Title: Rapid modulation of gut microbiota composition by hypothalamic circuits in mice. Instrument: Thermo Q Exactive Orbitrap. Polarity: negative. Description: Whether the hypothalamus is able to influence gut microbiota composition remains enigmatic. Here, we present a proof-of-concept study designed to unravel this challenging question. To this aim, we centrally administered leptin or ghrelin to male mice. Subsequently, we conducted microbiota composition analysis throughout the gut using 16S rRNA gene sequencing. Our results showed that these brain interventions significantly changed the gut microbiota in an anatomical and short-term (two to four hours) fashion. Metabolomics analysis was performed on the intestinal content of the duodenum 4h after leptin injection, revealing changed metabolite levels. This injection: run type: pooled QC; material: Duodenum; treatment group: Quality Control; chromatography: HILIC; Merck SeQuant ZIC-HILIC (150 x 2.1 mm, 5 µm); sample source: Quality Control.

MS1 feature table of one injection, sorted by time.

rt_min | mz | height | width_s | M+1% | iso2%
29.86 | 117.9299 | 2.3e4 | 16 | - | -
29.86 | 293.8227 | 1.9e4 | 29 | - | -
29.91 | 182.9742 | 6.9e4 | 32 | - | -
29.91 | 173.0473 | 4.3e4 | 90 | - | -
29.91 | 120.9291 | 3.8e4 | 113 | - | -
29.91 | 742.5402 | 2.6e4 | 61 | - | -
29.91 | 90.9862 | 2.3e4 | 13 | - | -
29.91 | 146.9478 | 2.1e4 | 42 | - | -
29.96 | 171.8327 | 2.7e4 | 19 | - | -
30.02 | 183.0542 | 5.3e4 | 45 | - | -
30.02 | 164.9949 | 2.2e4 | 16 | - | -
30.02 | 63.0082 | 1.6e4 | 23 | - | -
30.07 | 182.9818 | 3.8e5 | 122 | - | -
30.13 | 91.0272 | 1.4e5 | 26 | - | -
30.13 | 293.1763 | 4.0e4 | 16 | - | -
30.13 | 187.1091 | 3.4e4 | 48 | - | -
30.13 | 121.0419 | 3.2e4 | 16 | - | -
30.13 | 182.9700 | 3.2e4 | 68 | - | -
30.18 | 229.0057 | 1.9e5 | 23 | - | -
30.18 | 138.0320 | 1.1e5 | 119 | - | -
30.18 | 245.8946 | 2.7e4 | 13 | - | -
30.18 | 82.0301 | 2.7e4 | 32 | - | -
30.23 | 117.0206 | 6.0e5 | 48 | - | -
30.23 | 134.9770 | 4.0e4 | 184 | - | -
30.23 | 219.0148 | 3.5e4 | 144 | - | -
30.23 | 143.0362 | 3.0e4 | 39 | - | -
30.29 | 91.0284 | 1.0e5 | 19 | - | -
30.29 | 154.8818 | 4.4e4 | 215 | - | -
30.29 | 158.9920 | 3.8e4 | 106 | - | -
30.29 | 185.0231 | 3.5e4 | 110 | - | -
30.29 | 227.0931 | 3.5e4 | 23 | - | -
30.29 | 155.0109 | 2.9e4 | 90 | - | -
30.29 | 101.9820 | 2.6e4 | 23 | - | -
30.29 | 167.9983 | 2.1e4 | 35 | - | -
30.29 | 204.0421 | 2.1e4 | 58 | - | -
30.34 | 83.0255 | 4.4e5 | 122 | - | -
30.34 | 140.0113 | 7.0e4 | 71 | - | -
30.34 | 208.9859 | 3.4e4 | 81 | - | -
30.34 | 135.0519 | 2.9e4 | 52 | - | -
30.39 | 92.9287 | 7.9e5 | 135 | - | -
30.39 | 289.0674 | 3.5e4 | 55 | - | -
30.39 | 169.0630 | 2.8e4 | 77 | - | -
30.39 | 91.0221 | 2.7e4 | 64 | - | -
30.39 | 170.0471 | 2.5e4 | 16 | - | -
30.39 | 186.0426 | 2.3e4 | 36 | - | -
30.39 | 222.9981 | 2.1e4 | 32 | - | -
30.45 | 82.9723 | 5.2e5 | 13 | - | -
30.45 | 183.0052 | 1.4e5 | 97 | - | -
30.45 | 149.9893 | 4.6e4 | 119 | - | -
30.45 | 174.0418 | 3.9e4 | 100 | - | -
30.45 | 280.8540 | 3.5e4 | 45 | - | -
30.45 | 103.0410 | 3.4e4 | 39 | - | -
30.45 | 228.0110 | 3.3e4 | 23 | - | -
30.45 | 156.0675 | 2.6e4 | 55 | - | -
30.45 | 132.0679 | 2.4e4 | 36 | - | -
30.45 | 267.0208 | 2.0e4 | 23 | - | -
30.45 | 160.0625 | 1.7e4 | 19 | - | -
30.50 | 132.8691 | 6.6e5 | 32 | - | -
30.50 | 156.0062 | 1.3e5 | 129 | - | -
30.50 | 137.0002 | 6.2e4 | 16 | - | -
30.50 | 353.2005 | 3.0e4 | 19 | - | -
30.50 | 159.0786 | 3.0e4 | 48 | - | -
30.50 | 200.0322 | 2.8e4 | 26 | - | -
30.50 | 133.9966 | 2.0e4 | 23 | - | -
30.50 | 193.9793 | 1.9e4 | 29 | - | -
30.56 | 92.9287 | 8.6e5 | 77 | - | -
30.61 | 117.0206 | 7.1e5 | 103 | - | -
30.61 | 91.0275 | 1.5e5 | 55 | - | -
30.61 | 183.0006 | 1.4e5 | 36 | - | -
30.61 | 112.9911 | 7.3e4 | 36 | - | -
30.61 | 91.0143 | 7.2e4 | 29 | - | -
30.61 | 150.0019 | 4.3e4 | 35 | - | -
30.61 | 208.8455 | 4.0e4 | 19 | - | -
30.61 | 121.0420 | 3.6e4 | 19 | - | -
30.61 | 213.9381 | 2.4e4 | 19 | - | -
30.61 | 156.0318 | 2.3e4 | 52 | - | -
30.61 | 176.8439 | 2.1e4 | 29 | - | -
30.66 | 135.0213 | 5.7e4 | 77 | - | -
30.66 | 113.0257 | 4.6e4 | 52 | - | -
30.66 | 183.0186 | 3.0e4 | 71 | - | -
30.66 | 183.0114 | 2.9e4 | 113 | - | -
30.66 | 166.0552 | 2.3e4 | 55 | - | -
30.66 | 84.0288 | 2.3e4 | 55 | - | -
30.72 | 112.9813 | 5.2e4 | 45 | - | -
30.72 | 229.0130 | 5.1e4 | 29 | - | -
30.72 | 119.9500 | 3.8e4 | 39 | - | -
30.72 | 99.9268 | 2.9e4 | 23 | - | -
30.72 | 74.9403 | 2.6e4 | 52 | - | -
30.72 | 151.0524 | 2.6e4 | 36 | - | -
30.77 | 169.0153 | 3.6e4 | 100 | - | -
30.77 | 185.8965 | 3.4e4 | 45 | - | -
30.77 | 68.0142 | 3.0e4 | 136 | - | -
30.77 | 780.4838 | 2.3e4 | 23 | - | -
30.82 | 183.0566 | 6.8e4 | 68 | - | -
30.82 | 182.9212 | 4.3e4 | 26 | - | -
30.82 | 229.0883 | 3.8e4 | 68 | - | -
30.82 | 90.0103 | 2.1e4 | 39 | - | -
30.82 | 148.0296 | 2.0e4 | 45 | - | -
30.82 | 145.0163 | 1.9e4 | 26 | - | -
30.88 | 132.8691 | 7.4e5 | 19 | - | -
